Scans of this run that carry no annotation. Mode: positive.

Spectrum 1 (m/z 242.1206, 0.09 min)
225.1426 29
224.1523 85
201.2521 5
200.2082 23
198.1837 6
196.1171 6
188.1107 5
185.0805 7
183.1752 58
182.0972 100
174.1487 9
168.0691 17
165.2092 13
153.9393 10
143.1475 6
140.1340 4
110.0762 7
105.9509 9

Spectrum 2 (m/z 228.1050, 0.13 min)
211.9198 7
211.1175 66
210.1363 100
209.1142 18
200.1130 9
198.8455 4
197.9756 4
192.2415 11
187.0187 10
164.2150 11
160.0990 14
147.1005 5
110.0691 5
102.1009 8

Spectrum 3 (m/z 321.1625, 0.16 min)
303.9872 24
303.1457 100
294.0438 6
285.0241 16
283.0188 6
280.1459 4
279.2354 8
262.7651 39
261.3009 6
259.1042 6
254.0946 8
253.2574 5
247.3006 11
244.2209 4
243.2507 4
232.7921 6
223.1110 5
215.2240 9
195.1540 44
175.1384 5
167.1595 11
139.1776 8
108.9913 7

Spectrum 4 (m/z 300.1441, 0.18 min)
283.1849 100
282.0367 66
265.2447 9
256.1998 8
242.2249 12
240.2020 5
222.0410 7
216.2263 12
213.9203 8
212.2456 5
184.0455 5
170.1892 12
168.0449 33
119.0754 6
106.0564 40
86.0091 8
72.0719 11

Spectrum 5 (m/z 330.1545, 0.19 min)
313.1503 6
312.2562 15
311.3585 15
284.9239 4
269.9898 7
268.3217 5
258.1276 10
256.3050 6
255.2832 6
207.0888 5
187.0370 4
185.9935 100
177.0306 5
145.0737 34

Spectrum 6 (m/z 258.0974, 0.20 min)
241.1865 100
239.1009 25
230.1462 43
229.2486 8
223.0712 14
222.0346 42
216.0511 14
201.2053 38
199.9438 16
198.0077 14
196.1583 19
190.1783 24
187.0402 19
183.2212 37
182.1776 8
180.1887 8
173.1604 15
152.9679 15
149.0186 20
136.1144 8
125.1409 7
93.0764 9
69.0418 27

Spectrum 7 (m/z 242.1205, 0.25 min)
225.2130 53
224.2462 75
206.9989 13
205.7851 10
200.0863 44
198.1616 10
184.0302 22
183.1963 64
182.1307 100
177.2223 10
174.0766 4
168.0764 7
164.9143 14
156.9738 14
156.1843 17
143.1170 21
140.0094 6
127.0832 12
123.0019 11
104.9978 31
72.0655 8

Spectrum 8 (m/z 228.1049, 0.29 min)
211.2526 100
210.2299 54
200.1368 20
187.1020 24
185.1921 8
182.0751 8
175.2099 42
169.1868 13
165.0329 7
155.1142 12
141.0904 5
113.1379 8
95.0847 9

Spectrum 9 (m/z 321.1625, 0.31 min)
304.1046 9
303.2198 100
293.9461 5
293.2044 8
285.8915 6
284.9200 17
280.2033 20
279.2105 12
275.1956 6
271.2491 8
265.2975 13
264.1642 17
262.9443 33
260.7877 7
259.2754 6
254.1262 5
253.2331 5
251.3088 5
249.0084 17
221.1739 8
220.2522 6
219.0712 9
214.8113 11
208.9547 5
205.9555 6
205.1157 9
198.9847 9
195.0595 40
187.2358 6
186.0588 6
177.1751 5
169.1103 7
137.1578 5
136.1246 30
133.0408 10
89.0150 8

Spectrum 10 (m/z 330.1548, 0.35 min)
313.1346 15
312.1900 18
311.2744 12
270.2263 5
262.3053 8
258.1834 13
238.1544 5
237.2784 8
186.1237 100
145.1864 24
73.0686 7

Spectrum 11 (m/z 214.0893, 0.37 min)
197.1157 41
196.1917 100
195.2419 16
179.2003 18
178.2241 13
177.2222 6
176.0075 6
169.9288 7
158.0004 15
156.8538 12
153.1125 16
141.1270 9
121.0931 19
106.9792 8
93.1142 4
88.1081 17
72.0191 9
57.9495 5

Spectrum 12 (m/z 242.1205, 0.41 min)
225.1945 58
223.9796 63
213.9142 10
206.2112 5
205.0954 18
200.0067 38
199.0182 13
196.1946 12
186.1577 6
185.1533 5
184.0615 6
183.1238 47
182.1262 100
181.1345 15
165.1482 28
100.0784 8

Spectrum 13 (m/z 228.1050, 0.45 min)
211.1402 100
210.2446 38
209.0560 11
193.1639 9
192.1780 38
175.1150 23
168.2202 11
121.1015 7

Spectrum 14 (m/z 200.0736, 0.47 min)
182.1586 100
181.1324 10

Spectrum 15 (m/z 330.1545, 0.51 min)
313.1733 13
312.1038 7
311.3144 5
295.2062 5
288.8652 4
288.0668 4
282.0672 4
271.2535 8
258.0947 30
256.1668 7
253.9713 5
207.0294 11
187.1876 4
186.0923 100
145.1074 26

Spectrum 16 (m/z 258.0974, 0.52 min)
241.1693 100
240.2675 63
230.1459 9
222.9763 5
217.1068 5
213.0136 21
200.1533 20
198.8472 11
198.0730 10
190.2258 8
186.1581 22
183.1818 10
173.1176 13
155.0405 7
141.0193 10
134.1480 23

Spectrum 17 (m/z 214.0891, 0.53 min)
197.2073 20
196.2302 100
178.0815 8
177.1777 16
158.0245 40
156.0040 18
153.0397 16
115.1474 9

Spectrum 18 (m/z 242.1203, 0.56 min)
225.1993 58
224.1411 100
207.7787 6
205.0479 11
200.1457 58
196.1799 30
184.9857 9
183.1808 32
182.0463 89
180.0261 9
169.1131 8
168.0335 4
165.1546 21
156.2007 10
148.9832 8
137.0438 6
123.0871 5
122.1081 8

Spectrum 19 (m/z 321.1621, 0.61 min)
306.3058 6
304.0817 17
303.2039 100
295.1775 8
285.1861 8
283.1859 5
279.0983 9
277.0688 21
276.1910 4
262.9998 26
262.1992 11
261.1450 10
258.9594 6
245.2535 7
239.0709 12
236.9872 7
233.1997 15
221.2649 10
209.2188 8
207.2581 4
205.2238 19
202.2205 10
201.0106 4
196.1255 10
195.1178 34
190.9747 4
186.2254 14
179.1231 6
176.9939 15
163.1558 7
161.1694 6
149.0981 24
136.0733 67
133.1064 13
109.0571 5
97.0909 6

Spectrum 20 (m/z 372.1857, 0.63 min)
372.1903 100
358.2491 1
356.1766 4
355.1043 17
354.1307 13
342.3035 1
328.1461 2
315.3540 1
313.8512 3
304.1453 3
300.1418 3
299.1108 1
295.3695 4
283.1353 1
282.3276 1
275.8379 1
270.2804 2
269.2231 1
260.1656 2
259.3254 1
256.9018 1
252.0669 3
249.1362 1
242.2308 1
241.2914 3
228.1252 1
206.0088 3
187.1317 9
186.1031 23
178.0999 2
134.1055 1
129.0633 1
124.1664 2

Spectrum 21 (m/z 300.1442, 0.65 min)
283.2861 100
282.0276 53
255.2032 20
242.9592 9
241.9390 7
204.0379 22
200.8196 4
185.1331 7

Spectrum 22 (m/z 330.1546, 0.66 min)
313.2602 9
312.3000 17
311.2783 15
258.0894 15
256.0736 9
255.2462 7
187.1089 5
186.0632 100
170.8508 6
145.0535 27

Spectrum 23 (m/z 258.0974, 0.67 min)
241.1124 97
240.1862 100
237.2537 8
212.1830 10
200.1103 22
198.2291 41
197.1919 5
190.2254 6
186.0013 8
183.1845 17
174.0971 15
168.1258 22
164.9809 15
160.2057 19
141.1089 33
109.1162 9
100.1220 7
95.0808 8
81.0897 7

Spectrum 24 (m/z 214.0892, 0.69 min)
196.2146 100
186.2126 18
171.0580 7
167.1050 20
158.1010 34
154.1467 6
149.9597 5
140.0194 4
138.0187 5
124.0273 8
95.1095 37
93.1261 6

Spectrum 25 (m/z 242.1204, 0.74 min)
225.2176 12
224.1490 100
223.0650 12
212.2458 13
207.2451 4
206.0692 15
200.0974 6
196.1718 20
194.2300 8
189.0839 8
183.9791 7
183.0578 39
182.0212 84
180.9373 15
180.2217 19
156.9117 21
124.9675 6
106.0896 19

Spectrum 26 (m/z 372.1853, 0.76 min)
372.1853 100
356.1237 5
355.2920 27
354.3047 13
344.2146 4
337.0757 2
336.0341 3
327.7645 5
326.3726 2
316.2480 2
315.1013 3
314.3795 3
313.0594 1
312.1057 3
300.2186 4
287.0235 1
280.3098 2
260.1656 7
259.1367 3
255.0339 2
241.2588 2
187.1450 8
186.0705 17
177.1570 3
166.1458 2
159.1349 8
133.0895 2
116.0027 1

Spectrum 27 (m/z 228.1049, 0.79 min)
228.1022 14
211.1911 99
210.2171 100
209.1088 41
200.0646 38
193.2441 16
186.9544 44
183.2254 12
170.2213 11
169.1732 29
165.1992 17
160.2091 4
155.1198 5
150.9608 7

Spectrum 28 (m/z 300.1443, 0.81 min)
283.1362 99
282.2469 100
271.9025 21
254.9782 9
242.9320 13
242.1403 7
239.8265 11
232.0847 5
180.9709 24
168.0374 17
119.0553 8
106.0963 9

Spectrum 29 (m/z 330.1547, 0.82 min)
313.1837 12
312.1338 24
311.2650 7
286.0404 6
270.2086 6
269.1362 9
268.1959 7
267.2094 9
258.0499 7
256.1963 5
254.2501 4
238.2033 8
237.1949 9
198.1105 6
186.0359 100
145.1115 28
73.1036 7

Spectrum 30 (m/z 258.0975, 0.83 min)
241.9583 17
241.1455 100
240.2581 93
230.2117 25
227.2377 17
221.8947 6
219.9853 30
216.8736 16
198.2275 43
189.2006 25
186.1713 10
184.1456 7
173.1618 32
167.0526 9
117.0901 15
109.1081 5
99.9494 6

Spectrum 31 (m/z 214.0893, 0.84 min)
199.0880 8
197.1682 48
196.2432 100
179.1921 11
158.0574 32
155.1332 15
141.1664 20
137.1561 15
128.1654 19
94.9723 5
58.0250 17

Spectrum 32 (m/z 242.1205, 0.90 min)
224.1128 78
212.8676 4
206.2012 7
200.1519 23
197.0162 6
183.1258 48
182.1735 100
180.9750 7
179.2033 7
165.1074 10
109.1078 5

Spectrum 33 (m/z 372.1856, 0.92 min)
363.1848 5
356.2195 12
355.1197 82
354.1089 35
353.4390 15
336.8589 9
336.1215 13
330.8091 16
329.1547 13
328.0759 4
327.0457 12
315.1035 11
313.9849 20
313.0816 11
312.0509 9
303.3186 4
300.1780 24
285.2987 6
275.2701 4
269.2834 9
260.3009 12
259.1703 10
257.1315 11
255.8872 5
241.2519 9
221.2029 6
212.2199 5
188.1516 9
187.1639 30
186.0714 100
179.0799 5
159.1232 9
129.9512 6
129.0931 8
115.0684 6
111.0336 6

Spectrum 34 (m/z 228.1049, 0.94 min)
211.1446 100
193.1813 12
185.7804 7
184.1926 5
182.1541 10
175.2115 23
168.0533 17
164.9084 8
151.0468 8
146.8844 6
121.1342 7

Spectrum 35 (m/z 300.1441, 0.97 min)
283.2328 82
282.0805 100
239.9728 14
232.2710 18
228.0123 8
218.2437 4
215.2628 13
208.1675 11
202.0411 6
199.2453 9
186.8554 9
162.1230 6
125.0459 4

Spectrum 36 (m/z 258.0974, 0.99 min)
247.1057 17
241.1395 100
239.9992 62
239.1866 5
228.1578 7
226.1032 11
216.9544 5
216.1042 26
214.1738 5
213.0360 26
212.1218 7
200.9276 20
198.0984 22
187.0971 16
186.1492 32
175.1632 14
168.0920 32
160.9145 14
111.0459 21
109.0996 33
103.1233 15
93.0019 9
89.1242 6

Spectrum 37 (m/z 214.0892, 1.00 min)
197.0446 68
196.0948 100
195.0547 35
186.2026 12
171.1513 15
170.0777 36
157.9874 76
142.0228 22
137.0114 4
134.0838 24
126.0962 13
125.1393 21
112.1185 15
88.0921 30

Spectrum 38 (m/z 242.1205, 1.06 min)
226.9572 8
225.1085 61
223.9710 100
206.0793 34
200.2181 45
196.0700 27
184.2039 30
183.2094 65
165.1542 9
156.9124 23
128.0954 25
123.9937 7
120.9608 7
115.9257 7
83.0510 17
81.0717 12

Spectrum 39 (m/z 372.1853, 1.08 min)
364.3117 4
355.9757 26
355.1867 100
354.1902 65
336.7633 13
335.9204 18
328.2760 4
319.0102 9
312.0664 26
310.0984 6
309.0894 13
303.8899 8
300.1766 20
297.2931 8
295.2248 17
284.0984 4
282.0056 13
281.0950 8
268.1005 6
260.0783 4
254.8662 7
235.0685 4
229.0813 10
214.9977 11
204.0997 6
188.2070 15
187.1093 28
186.0625 83
171.2034 5
159.1437 15
148.1121 13
147.0782 14
131.0255 5
113.0537 4

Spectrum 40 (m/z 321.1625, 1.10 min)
303.2078 100
294.3513 7
293.1502 18
291.3079 5
285.0215 20
280.0052 17
279.2883 36
278.3344 8
276.9049 14
276.2477 6
275.2922 6
263.7087 7
262.8783 37
261.1392 20
248.9663 18
224.2040 8
223.1571 7
218.9328 4
197.1784 5
196.1216 6
195.1060 47
193.1635 11
191.0150 11
177.1557 7
176.1563 6
173.0972 6
171.1668 7
163.1256 9
156.1109 5
151.1748 7
141.0076 5
136.1462 67
133.0113 10
71.0840 5

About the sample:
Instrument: LTQ Velos ETD
Method: lipidomics LC-MS/MS positive mode
Run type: blank
Title: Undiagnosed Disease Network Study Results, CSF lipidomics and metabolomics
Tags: metabolomics, lipidomics, rare disease, undiagnosed diseases, cerebrospinal fluid
